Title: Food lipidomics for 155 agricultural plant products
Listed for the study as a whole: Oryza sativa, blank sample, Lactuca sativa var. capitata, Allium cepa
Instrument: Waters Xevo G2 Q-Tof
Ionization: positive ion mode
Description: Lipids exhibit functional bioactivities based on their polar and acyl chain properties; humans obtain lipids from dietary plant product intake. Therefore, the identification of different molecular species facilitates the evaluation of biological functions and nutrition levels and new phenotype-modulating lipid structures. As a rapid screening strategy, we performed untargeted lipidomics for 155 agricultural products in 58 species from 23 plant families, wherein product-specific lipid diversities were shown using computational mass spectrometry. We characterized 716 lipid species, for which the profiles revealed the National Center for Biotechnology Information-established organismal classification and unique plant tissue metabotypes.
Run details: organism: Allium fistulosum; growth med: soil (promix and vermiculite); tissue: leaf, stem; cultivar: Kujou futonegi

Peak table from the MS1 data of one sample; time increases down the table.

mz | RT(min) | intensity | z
342.302 | 1.65 | 1.2e3 | 1
333.315 | 1.65 | 6.5e2 | -
602.420 | 1.65 | 3.4e2 | -
131.056 | 1.65 | 2.8e2 | -
600.414 | 1.66 | 3.3e2 | -
155.975 | 1.66 | 2.6e2 | -
345.306 | 1.67 | 1.0e3 | -
318.308 | 1.67 | 3.9e2 | -
171.152 | 1.67 | 2.9e2 | -
199.170 | 1.68 | 3.1e2 | -
409.274 | 1.70 | 1.2e3 | -
149.026 | 1.70 | 5.3e2 | -
619.431 | 1.70 | 5.1e2 | -
302.305 | 1.71 | 1.5e3 | -
584.409 | 1.71 | 4.5e2 | -
618.426 | 1.71 | 1.2e3 | -
585.432 | 1.71 | 3.4e2 | -
300.284 | 1.71 | 2.9e2 | -
188.959 | 1.72 | 7.5e2 | -
147.933 | 1.73 | 1.0e3 | -
190.960 | 1.73 | 8.3e2 | -
171.149 | 1.73 | 4.4e2 | -
618.439 | 1.73 | 1.3e3 | -
326.385 | 1.73 | 5.6e2 | -
301.208 | 1.73 | 4.6e2 | -
409.284 | 1.73 | 3.7e2 | -
700.447 | 1.73 | 2.6e2 | -
144.987 | 1.75 | 5.4e2 | -
170.130 | 1.75 | 9.7e2 | -
367.259 | 1.75 | 7.5e2 | -
326.378 | 1.75 | 5.1e2 | -
1016.799 | 1.75 | 8.0e2 | 2
332.313 | 1.75 | 6.5e2 | -
279.159 | 1.75 | 5.2e2 | -
1017.569 | 1.75 | 4.2e2 | -
584.421 | 1.75 | 3.7e2 | -
633.411 | 1.75 | 3.2e2 | -
274.161 | 1.76 | 8.6e2 | -
1017.042 | 1.76 | 7.0e2 | -
615.401 | 1.76 | 3.4e2 | -
600.419 | 1.76 | 2.7e2 | -
618.419 | 1.77 | 1.1e3 | -
601.421 | 1.77 | 1.1e3 | -
602.430 | 1.77 | 6.8e2 | -
355.281 | 1.77 | 3.1e2 | -
275.162 | 1.77 | 3.0e2 | -
197.004 | 1.77 | 2.8e2 | -
367.263 | 1.77 | 8.3e2 | -
318.299 | 1.77 | 7.4e2 | -
512.423 | 1.77 | 3.2e2 | -
349.251 | 1.78 | 1.3e3 | -
519.343 | 1.78 | 3.3e2 | -
658.410 | 1.78 | 2.7e2 | -
547.353 | 1.78 | 7.1e2 | -
848.488 | 1.78 | 4.0e2 | -
532.355 | 1.79 | 5.1e2 | -
1017.279 | 1.79 | 3.4e2 | -
634.406 | 1.79 | 3.3e2 | -
599.407 | 1.80 | 3.6e2 | -
601.399 | 1.80 | 2.6e2 | -
604.395 | 1.80 | 4.0e2 | -
149.932 | 1.81 | 8.6e2 | -
518.330 | 1.81 | 5.0e2 | -
546.338 | 1.81 | 3.6e2 | -
298.079 | 1.81 | 2.6e2 | -
488.303 | 1.81 | 8.0e2 | -
318.289 | 1.81 | 2.8e2 | -
618.432 | 1.82 | 9.0e2 | -
398.290 | 1.82 | 3.4e2 | -
228.233 | 1.82 | 1.3e3 | -
545.358 | 1.82 | 8.7e2 | -
170.129 | 1.82 | 5.7e2 | -
382.245 | 1.82 | 5.4e2 | -
144.984 | 1.83 | 5.7e2 | -
615.424 | 1.83 | 3.2e2 | -
616.412 | 1.83 | 3.0e2 | -
305.243 | 1.84 | 5.8e2 | -
424.365 | 1.84 | 3.6e2 | -
118.087 | 1.85 | 6.7e2 | -
602.422 | 1.85 | 7.6e2 | -
356.316 | 1.85 | 7.1e2 | -
1014.323 | 1.86 | 3.2e2 | -
1351.422 | 1.86 | 3.7e2 | -
1351.078 | 1.87 | 1.1e3 | 1
1349.734 | 1.87 | 5.6e2 | 3
345.316 | 1.87 | 3.4e2 | -
170.131 | 1.87 | 5.5e2 | -
171.155 | 1.87 | 3.0e2 | -
601.420 | 1.88 | 1.1e3 | -
615.240 | 1.88 | 5.0e2 | -
674.448 | 1.88 | 2.7e2 | -
289.277 | 1.88 | 2.6e2 | -
1350.732 | 1.88 | 1.5e3 | 1
1014.057 | 1.88 | 8.8e2 | -
1351.398 | 1.88 | 7.2e2 | -
615.402 | 1.88 | 5.5e2 | -
838.533 | 1.88 | 3.4e2 | -
1014.554 | 1.88 | 3.3e2 | -
309.219 | 1.88 | 3.3e2 | -
330.302 | 1.89 | 9.3e2 | -
